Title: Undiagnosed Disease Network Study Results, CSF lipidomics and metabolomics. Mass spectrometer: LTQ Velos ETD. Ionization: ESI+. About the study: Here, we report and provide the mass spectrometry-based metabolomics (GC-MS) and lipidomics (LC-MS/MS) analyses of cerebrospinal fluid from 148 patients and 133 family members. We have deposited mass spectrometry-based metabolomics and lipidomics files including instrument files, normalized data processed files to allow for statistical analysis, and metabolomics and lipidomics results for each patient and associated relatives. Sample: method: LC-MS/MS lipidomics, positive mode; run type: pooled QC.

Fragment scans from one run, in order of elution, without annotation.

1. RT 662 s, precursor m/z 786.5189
vs (>60%):
701.2010, 726.6371, 769.5493
s (25-60%):
636.5128, 702.1777, 704.9334, 727.7212, 728.6617, 730.3772, 754.7979, 768.5084
m (5-25%):
445.3758, 467.3146, 468.2069, 480.6510, 501.6721, 507.3273, 538.2000, 568.3561, 601.5460, 644.2974, 685.2168, 692.5903, 698.2267, 710.7858, 718.4526, 748.0544, 748.9276

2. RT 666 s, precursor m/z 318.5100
vs (>60%):
157.0803, 300.2158, 301.1502
s (25-60%):
99.1267, 106.1395, 126.0642, 204.2175, 207.2609
m (5-25%):
113.1224, 169.1619, 226.2078, 256.1154, 260.2696, 283.2603

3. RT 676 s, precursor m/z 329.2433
vs (>60%):
329.2478
m (5-25%):
255.1867, 311.1827
w (<5%):
123.0997, 137.1140, 165.1218, 179.2142, 181.0776, 183.1802, 185.1457, 186.9297, 197.0812, 199.1788, 201.1706, 211.1868, 213.1710, 229.2126, 241.1226, 250.9487, 252.9315, 268.2522, 269.1373, 271.0429, 273.0692, 283.2368, 297.2780, 301.2485, 312.2512

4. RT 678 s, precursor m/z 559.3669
vs (>60%):
541.3933
s (25-60%):
499.1581, 503.2941, 542.4014
m (5-25%):
191.0584, 223.1075, 297.1089, 353.3266, 405.2986, 415.3377, 421.4392, 425.4478, 427.3002, 429.2624, 439.3954, 457.4102, 471.1989, 473.8683, 485.2204, 497.3560, 500.4335, 501.3669, 515.2304, 523.5247, 524.2864, 531.3036, 540.4273, 550.5381

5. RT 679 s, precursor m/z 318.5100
vs (>60%):
111.1331, 301.3109
s (25-60%):
99.1065, 127.1229, 169.0152
m (5-25%):
97.0032, 107.1365, 125.1592, 203.0507, 204.8607, 243.1853, 257.9910, 259.1036, 271.9522, 274.2503, 282.2183, 300.3062

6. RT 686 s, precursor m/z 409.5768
vs (>60%):
109.0890
m (5-25%):
108.1020, 391.3633

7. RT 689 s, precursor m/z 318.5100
vs (>60%):
157.0806, 301.3096
s (25-60%):
99.1372, 214.8755, 243.1744, 255.2890
m (5-25%):
117.9688, 125.0004, 164.1706, 187.1824, 192.2155, 233.1020, 257.0700, 258.0648, 261.1716, 267.1908, 274.1166, 275.9151, 283.3003

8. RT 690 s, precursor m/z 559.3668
vs (>60%):
503.2148
m (5-25%):
447.1541
w (<5%):
133.0862, 181.0839

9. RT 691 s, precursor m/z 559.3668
vs (>60%):
503.2656
s (25-60%):
541.4855, 542.4146
m (5-25%):
253.0641, 371.1766, 427.2930, 429.2481, 447.3052, 471.3124, 475.2380, 485.2672, 499.3671, 500.3826, 501.2432, 504.3052, 515.1013, 523.3122, 524.3096, 527.3970, 540.8167, 550.4517
w (<5%):
241.1691, 341.3052, 385.1951, 459.2579, 474.1941, 483.3207, 517.3135

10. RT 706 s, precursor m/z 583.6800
vs (>60%):
525.3547, 565.4263
s (25-60%):
219.0998, 523.2761, 547.2422, 551.5117, 566.4545
m (5-25%):
297.1735, 350.9823, 355.3237, 381.2204, 395.3399, 433.2822, 437.3139, 441.0121, 450.9973, 453.2878, 469.2386, 479.1401, 493.4213, 495.3590, 496.5715, 498.4960, 509.2651, 521.0518, 524.4286, 538.9039, 575.0291

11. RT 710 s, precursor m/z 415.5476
vs (>60%):
115.0399

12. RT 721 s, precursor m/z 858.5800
vs (>60%):
773.3107, 781.4615, 798.1743, 840.4504
s (25-60%):
640.2258, 661.6389, 754.0448, 763.7384, 782.5405, 841.5930, 849.6233
m (5-25%):
601.1573, 645.1865, 721.0889, 721.8991, 756.2648, 758.1179, 776.2469, 786.4327, 789.9011, 798.9811, 800.3206, 802.6379, 812.5652, 814.6971, 815.3000, 819.7775, 823.4270

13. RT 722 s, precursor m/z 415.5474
vs (>60%):
115.0508
w (<5%):
397.2589

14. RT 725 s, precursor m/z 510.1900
vs (>60%):
237.0801, 239.0767
s (25-60%):
238.0806
w (<5%):
313.0957

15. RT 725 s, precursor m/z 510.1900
vs (>60%):
461.1935
m (5-25%):
237.0975, 239.0912, 460.3158
w (<5%):
238.0710

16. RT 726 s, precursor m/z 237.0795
vs (>60%):
219.1752
m (5-25%):
104.0670, 105.0718, 109.1025, 177.2006, 179.1604, 205.1053, 209.2040, 220.2715
w (<5%):
113.1329, 123.1508, 141.1863, 152.1415, 178.2072, 181.1746

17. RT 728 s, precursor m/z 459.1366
vs (>60%):
237.0800
m (5-25%):
163.0610, 221.0850, 281.0521, 355.0709
w (<5%):
149.0453, 285.0104, 299.0622, 402.2286

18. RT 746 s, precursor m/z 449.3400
vs (>60%):
431.2118
m (5-25%):
123.0510, 149.0701, 169.1312, 290.1937, 291.1772, 299.1240, 305.2266, 307.2365, 361.2189, 363.2874, 363.9889, 365.1447, 371.2494, 375.3202, 387.1076, 389.0805, 391.3093, 393.1439, 403.3143, 405.0087, 414.1415, 417.4362, 419.3648, 421.5147, 432.1492, 433.0836, 440.5148

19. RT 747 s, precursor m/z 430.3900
vs (>60%):
430.3842
s (25-60%):
297.2321
m (5-25%):
174.1557, 311.2526, 412.3606, 413.2415
w (<5%):
156.1312, 298.2355, 318.9079, 320.9383, 342.1450, 343.1282, 370.0764, 371.0525, 372.2225, 373.1861, 395.2872

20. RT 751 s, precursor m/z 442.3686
vs (>60%):
424.2567, 425.1629
s (25-60%):
357.2033, 383.1009
m (5-25%):
257.1618, 295.0099, 311.2139, 313.2289, 316.2519, 324.3436, 325.2285, 353.3565, 354.3368, 358.0026, 360.9716, 367.3092, 368.0766, 369.2336, 379.1351, 382.1429, 384.1956, 385.1141, 386.2044, 396.2426, 399.0753, 406.1905, 407.2099, 433.2808

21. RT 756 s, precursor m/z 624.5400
vs (>60%):
467.3385
s (25-60%):
327.2083
m (5-25%):
133.0210, 177.0823, 221.1685, 273.1819, 607.5108
w (<5%):
265.0918, 283.2196

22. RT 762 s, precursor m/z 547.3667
vs (>60%):
529.3392, 530.3929
s (25-60%):
210.2317
m (5-25%):
227.2165, 237.2325, 309.3015, 371.2854, 417.3326, 447.1374, 462.2269, 471.4003, 473.1931, 487.3903, 489.1830, 503.3221, 511.5005, 512.5054, 515.5439, 531.0974, 538.6085
w (<5%):
197.1234, 281.2106, 359.0983, 387.2528, 413.4275, 435.3621, 463.0745, 485.2173

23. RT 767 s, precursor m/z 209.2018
vs (>60%):
191.1228
s (25-60%):
149.1212, 182.2126
m (5-25%):
113.0692, 135.1228, 139.1220, 151.1606, 152.1757, 167.0911, 192.2120
w (<5%):
108.9574, 153.1917

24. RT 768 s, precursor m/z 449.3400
vs (>60%):
431.3357
s (25-60%):
389.2593
m (5-25%):
123.0924, 141.1633, 289.2154, 290.2356, 291.1342, 309.3146, 319.2473, 349.2239, 361.3325, 363.1092, 364.1317, 365.0120, 375.2865, 390.1043, 391.1461, 393.1977, 403.2883, 405.0349, 406.1060, 417.3367, 421.4057, 432.3651
w (<5%):
307.3737, 366.9056, 387.3070, 413.3685

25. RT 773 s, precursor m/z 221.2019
vs (>60%):
203.1393
s (25-60%):
204.1683
m (5-25%):
121.1172, 151.2000, 157.1543, 161.0847, 163.1221, 164.1573, 165.1589, 175.1196, 179.2027, 193.1850
w (<5%):
149.1554, 177.1899

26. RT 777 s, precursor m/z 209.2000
vs (>60%):
191.1050
s (25-60%):
149.0117, 167.0666, 182.1909
m (5-25%):
124.1187, 135.1282, 139.1341, 151.0994, 152.1411, 153.1786, 163.1793, 192.1303
w (<5%):
166.2107

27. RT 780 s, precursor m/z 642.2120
vs (>60%):
355.0703
s (25-60%):
237.0798
m (5-25%):
111.9424, 258.9010, 266.9947, 281.0495, 285.0102, 302.8613, 338.1448, 339.1805, 341.0172, 342.3430, 350.0885, 359.0270, 503.6838, 525.3589, 581.4247

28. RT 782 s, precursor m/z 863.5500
vs (>60%):
564.2101, 844.8398
s (25-60%):
733.2883, 778.0882, 779.1876, 804.6505, 819.4620, 828.6155, 845.9150, 846.8928
m (5-25%):
284.9127, 633.8463, 677.8925, 701.4641, 713.3015, 743.5695, 763.6000, 775.4534, 781.2715, 791.5871, 803.3703, 806.3410, 817.8375, 818.7069, 820.3807, 834.1156, 836.2477, 848.6238

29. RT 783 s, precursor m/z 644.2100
vs (>60%):
595.0741
m (5-25%):
223.0348, 357.0648, 371.0605, 372.0951, 373.0580, 445.1643, 447.1057, 593.7131, 609.1661, 626.5181, 627.5322
w (<5%):
225.0528, 355.1790, 356.1148, 446.1700, 459.3579, 579.1724

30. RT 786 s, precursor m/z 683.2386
vs (>60%):
627.3672, 665.4578
s (25-60%):
598.1440, 623.2345, 624.5945, 625.4172, 639.3601, 666.4972, 674.2574
m (5-25%):
381.1922, 383.2548, 397.1502, 437.2627, 439.3024, 455.3940, 466.8452, 537.2552, 553.2804, 583.1039, 585.0836, 589.5377, 595.2866, 597.3238, 599.0660, 638.6828, 640.5689, 647.2625, 664.5814

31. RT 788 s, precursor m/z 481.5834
vs (>60%):
121.0873, 181.1087
m (5-25%):
120.0811

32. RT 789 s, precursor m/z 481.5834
vs (>60%):
181.1227
m (5-25%):
121.0719, 422.3137, 423.2000, 448.7137, 463.2976, 464.3566, 465.3412
w (<5%):
120.1028, 182.1418, 393.2525, 397.0898

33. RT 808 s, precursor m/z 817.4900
vs (>60%):
282.9836
s (25-60%):
535.4623, 557.4179
w (<5%):
575.4649

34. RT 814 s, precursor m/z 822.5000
vs (>60%):
586.3371
s (25-60%):
604.3300, 766.4763
m (5-25%):
325.2400, 368.1146, 382.1207, 386.1287, 765.5322
w (<5%):
548.2795, 588.3470

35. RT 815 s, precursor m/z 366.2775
vs (>60%):
120.9952
s (25-60%):
211.1707, 348.2794
m (5-25%):
204.1902, 229.2682, 306.2988, 349.2395
w (<5%):
89.0917, 186.0421, 239.0402, 265.2088, 267.1858, 279.1807, 302.8799, 307.1343, 308.1909, 309.0753, 323.1868, 330.1125

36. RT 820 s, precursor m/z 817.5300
vs (>60%):
283.0245
s (25-60%):
535.5829, 557.5587
m (5-25%):
480.3270, 575.4092, 757.6699, 799.4681, 800.6131
w (<5%):
733.1088, 735.4341, 736.0402

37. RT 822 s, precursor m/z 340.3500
vs (>60%):
322.3584, 340.3493
s (25-60%):
304.3590, 305.3122, 323.3283
w (<5%):
213.2583, 227.2374, 241.2796, 255.3165, 269.3025, 283.3414, 303.3554

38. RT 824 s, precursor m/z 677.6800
vs (>60%):
339.3911
s (25-60%):
338.4050, 340.3677
w (<5%):
322.3218

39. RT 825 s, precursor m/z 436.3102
vs (>60%):
376.2896, 436.3112
m (5-25%):
394.3002
w (<5%):
98.9754

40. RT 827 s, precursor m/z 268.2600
vs (>60%):
233.2202, 251.2260
w (<5%):
128.1301, 135.0971, 142.1453, 149.0865, 156.1338, 163.1391, 170.1501, 177.1820, 184.1626, 198.2123, 212.1623

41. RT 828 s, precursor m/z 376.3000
vs (>60%):
376.2893
m (5-25%):
375.2776
w (<5%):
376.1235, 376.1452, 376.1674, 376.1897, 376.2125, 376.3424, 376.3652, 376.3882, 376.4099, 376.4318

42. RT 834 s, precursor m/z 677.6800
vs (>60%):
339.3786
s (25-60%):
340.3917, 661.5649
m (5-25%):
184.0933, 593.1825, 617.3652, 619.4286, 659.5611, 660.4515
w (<5%):
547.2247, 592.3843, 618.3090

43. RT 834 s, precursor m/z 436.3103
vs (>60%):
376.2897, 436.3112
m (5-25%):
98.9755, 394.3001

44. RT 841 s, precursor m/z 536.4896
vs (>60%):
379.2550
s (25-60%):
239.0955, 519.4503
m (5-25%):
518.7007
w (<5%):
133.0226, 273.2154

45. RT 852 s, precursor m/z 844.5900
vs (>60%):
408.3655, 626.3405
s (25-60%):
439.2585, 441.3188, 502.4994, 638.5356, 644.4619, 661.3005, 759.3884, 767.5053, 788.3963, 800.5560, 808.7693, 826.7458
m (5-25%):
507.9678, 524.2466, 535.1506, 582.1413, 602.4930, 629.5433, 660.4227, 711.5492, 742.2939, 756.5767, 786.2043, 808.1322, 812.8428, 827.7343

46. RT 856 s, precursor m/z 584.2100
vs (>60%):
237.0801
s (25-60%):
238.0807, 239.0767
m (5-25%):
313.0963
w (<5%):
311.0986

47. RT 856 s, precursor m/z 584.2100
vs (>60%):
535.1445
m (5-25%):
237.0693, 238.0453, 239.0465, 534.1620
w (<5%):
373.0595

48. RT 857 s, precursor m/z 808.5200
vs (>60%):
808.5157
m (5-25%):
152.0071, 370.1748, 371.1780, 589.3453, 590.3483
w (<5%):
219.1749, 220.1782, 241.1569, 242.1603, 372.1804, 588.3427

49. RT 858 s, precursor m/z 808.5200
vs (>60%):
589.3332, 590.3026
s (25-60%):
370.1270, 371.1453, 588.3123
m (5-25%):
241.1031, 372.1215
w (<5%):
242.1028

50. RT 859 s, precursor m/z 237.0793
vs (>60%):
219.1375
s (25-60%):
104.0506
m (5-25%):
109.0975, 111.0762, 113.0647, 123.1532, 138.1254, 152.1904, 159.1649, 163.1585, 177.1982, 191.1585, 195.1523, 205.2540, 209.2481, 218.1964, 220.1777
w (<5%):
135.1743, 153.1279, 167.1003

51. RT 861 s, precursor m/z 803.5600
vs (>60%):
219.1811, 220.1544, 786.6694
s (25-60%):
785.9545
m (5-25%):
203.1563, 221.1566, 729.8766, 730.5354, 785.0906
w (<5%):
204.2099, 561.2798, 673.4399
